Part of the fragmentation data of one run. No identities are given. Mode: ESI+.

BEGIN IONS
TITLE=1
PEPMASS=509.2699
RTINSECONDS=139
183.077 100
346.174 13
346.675 4
184.078 4
161.064 4
185.074 2
END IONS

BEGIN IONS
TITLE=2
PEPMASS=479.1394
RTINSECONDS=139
365.149 100
479.143 37
233.069 14
366.152 13
321.120 12
277.093 9
189.043 8
387.124 8
207.054 6
251.076 5
367.152 5
389.139 3
433.222 3
295.103 3
END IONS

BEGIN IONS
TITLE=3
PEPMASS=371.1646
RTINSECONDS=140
351.161 100
193.065 46
352.160 28
371.163 20
263.107 17
175.051 7
327.200 7
369.174 5
219.081 5
329.143 4
328.203 4
192.054 4
149.036 3
196.064 3
END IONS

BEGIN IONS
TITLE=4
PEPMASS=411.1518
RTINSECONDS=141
365.150 100
366.155 22
233.068 14
321.123 12
251.078 9
409.185 9
277.102 6
239.071 6
322.122 6
189.045 5
393.829 4
215.125 4
259.084 4
295.110 4
END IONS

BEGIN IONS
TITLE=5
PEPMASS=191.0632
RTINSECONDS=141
117.089 100
174.982 64
171.959 61
188.051 57
133.006 55
178.997 55
151.021 36
162.009 34
154.944 27
162.994 23
150.086 15
178.009 12
107.955 10
163.895 10
END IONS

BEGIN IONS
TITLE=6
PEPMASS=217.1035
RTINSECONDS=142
217.103 100
97.065 7
84.962 7
190.047 6
200.116 5
194.975 5
191.044 4
157.082 4
164.982 4
133.022 4
215.053 3
209.071 3
159.078 2
155.067 1
END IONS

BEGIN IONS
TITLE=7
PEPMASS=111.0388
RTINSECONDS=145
97.029 100
99.012 100
88.024 85
87.007 69
99.863 16
87.029 11
END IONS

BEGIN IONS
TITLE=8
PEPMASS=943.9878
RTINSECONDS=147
943.994 100
377.953 22
180.102 20
475.050 17
782.599 16
759.892 14
546.158 14
779.918 14
351.944 14
599.082 13
262.163 13
605.151 13
623.763 13
941.383 13
END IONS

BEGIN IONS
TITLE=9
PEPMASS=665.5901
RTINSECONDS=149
205.091 100
207.092 14
452.752 13
471.835 13
281.083 11
251.081 10
176.071 9
418.472 9
627.237 9
585.187 9
161.069 8
321.132 8
439.022 8
363.128 8
END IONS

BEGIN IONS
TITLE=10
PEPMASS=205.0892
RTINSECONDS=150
205.088 100
164.063 14
187.160 10
189.019 8
161.063 3
END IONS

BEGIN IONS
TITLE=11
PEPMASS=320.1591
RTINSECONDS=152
320.162 100
163.050 99
218.104 46
302.162 30
207.912 27
287.132 26
264.992 25
298.098 24
107.072 24
181.061 22
164.054 19
298.081 19
313.109 19
181.082 17
END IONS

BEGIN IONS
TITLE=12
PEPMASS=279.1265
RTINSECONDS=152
279.125 100
204.083 42
167.067 24
206.885 14
147.052 11
251.082 11
177.062 10
86.093 10
200.946 9
257.053 9
201.044 9
233.104 8
189.044 8
226.090 8
END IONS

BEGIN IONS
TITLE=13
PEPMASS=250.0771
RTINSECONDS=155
250.079 100
107.046 46
201.007 33
115.040 20
184.056 16
207.017 16
219.013 15
152.983 13
163.051 12
240.063 11
193.066 11
207.965 10
103.074 10
159.996 10
END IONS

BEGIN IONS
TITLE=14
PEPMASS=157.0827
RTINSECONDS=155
157.080 100
86.093 12
133.981 7
95.083 3
88.079 2
END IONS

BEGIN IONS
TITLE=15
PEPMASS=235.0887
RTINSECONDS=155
235.089 100
138.032 14
160.045 12
147.037 7
205.013 5
231.032 5
160.990 5
204.069 4
204.010 4
89.066 4
219.049 3
203.919 3
216.942 3
209.067 3
END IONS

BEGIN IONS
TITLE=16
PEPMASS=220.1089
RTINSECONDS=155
193.064 100
197.103 57
132.060 34
133.085 28
110.042 21
198.100 18
191.056 18
87.047 16
176.085 16
149.009 15
165.060 15
218.104 15
217.090 14
210.072 13
END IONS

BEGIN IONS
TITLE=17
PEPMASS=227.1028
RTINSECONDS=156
227.103 100
205.090 23
183.077 11
161.064 6
207.053 4
189.045 4
196.084 2
152.062 1
174.073 1
206.093 1
225.060 1
219.078 1
207.087 1
209.960 1
END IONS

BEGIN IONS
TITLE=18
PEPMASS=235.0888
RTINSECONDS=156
235.090 100
188.125 42
191.061 38
205.015 30
219.049 23
104.105 19
147.036 18
225.010 18
199.926 17
207.054 17
209.066 17
198.945 14
225.059 13
188.100 12
END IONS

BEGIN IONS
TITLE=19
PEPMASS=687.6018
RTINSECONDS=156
227.104 100
205.090 24
467.189 9
574.321 8
685.283 6
130.045 6
613.992 6
685.381 6
159.083 6
492.261 6
501.494 6
227.858 5
227.037 5
425.121 5
END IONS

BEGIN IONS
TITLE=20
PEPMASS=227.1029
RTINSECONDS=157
227.105 100
205.087 34
189.045 32
183.076 24
105.071 14
211.096 14
187.106 13
113.021 11
215.059 5
161.065 4
174.069 4
END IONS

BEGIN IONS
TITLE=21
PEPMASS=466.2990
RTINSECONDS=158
466.305 100
407.196 22
397.691 19
417.467 16
459.708 16
463.772 16
297.199 16
234.178 16
319.837 15
310.160 14
366.083 14
184.127 14
209.138 14
305.202 14
END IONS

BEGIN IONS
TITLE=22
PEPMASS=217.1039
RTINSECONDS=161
217.103 100
157.042 10
143.013 8
199.064 7
198.948 6
191.055 6
END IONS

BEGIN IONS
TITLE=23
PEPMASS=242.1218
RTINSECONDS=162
137.005 100
193.065 98
213.932 85
147.047 84
167.084 84
219.081 81
157.922 72
226.029 70
218.023 60
89.062 55
189.044 55
177.116 51
165.060 44
157.082 39
END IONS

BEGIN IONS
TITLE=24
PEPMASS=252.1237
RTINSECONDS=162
234.952 100
89.060 45
229.099 43
193.069 36
193.037 33
167.079 31
216.937 28
173.034 26
169.000 22
223.077 20
232.981 19
219.080 18
111.020 18
155.061 18
END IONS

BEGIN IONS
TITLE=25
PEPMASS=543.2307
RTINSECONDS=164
497.222 100
510.001 47
498.233 41
541.187 37
508.494 34
454.103 33
507.503 32
420.381 26
405.065 25
284.095 25
238.049 24
385.117 24
339.946 23
249.123 23
END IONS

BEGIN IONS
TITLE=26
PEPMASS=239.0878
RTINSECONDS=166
239.091 100
125.131 44
193.103 39
220.103 39
151.096 37
120.085 32
192.101 31
133.081 30
141.072 28
217.071 27
223.135 26
220.996 24
237.072 24
177.109 21
END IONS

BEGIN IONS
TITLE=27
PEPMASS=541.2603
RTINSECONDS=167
541.261 100
539.264 1
219.099 1
410.125 1
350.858 1
166.050 1
507.506 1
441.484 1
END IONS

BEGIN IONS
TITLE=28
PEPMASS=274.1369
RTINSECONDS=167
274.137 100
193.065 31
272.133 27
219.088 24
255.047 22
263.106 18
264.135 18
95.090 17
256.038 17
145.060 15
163.059 14
133.086 13
271.137 13
272.094 13
END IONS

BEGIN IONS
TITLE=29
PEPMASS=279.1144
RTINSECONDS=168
279.118 100
160.044 65
209.070 34
146.039 27
207.049 27
257.114 25
237.145 19
249.935 17
277.118 16
189.997 15
205.011 15
107.046 13
277.209 13
250.941 13
END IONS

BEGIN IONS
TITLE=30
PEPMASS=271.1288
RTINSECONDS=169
271.129 100
249.116 25
227.099 7
189.042 7
252.963 7
249.149 7
176.072 5
269.140 5
229.033 5
161.068 4
183.077 4
233.072 4
208.100 4
219.043 4
END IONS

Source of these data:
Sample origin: Homo sapiens
Instrument: maXis
Method: C18 reverse phase, ESI positive, maXis
Material: facial skin swab
Extract: ethanol-water 1:1
Clinical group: healthy
Title: Shiseido skin samples
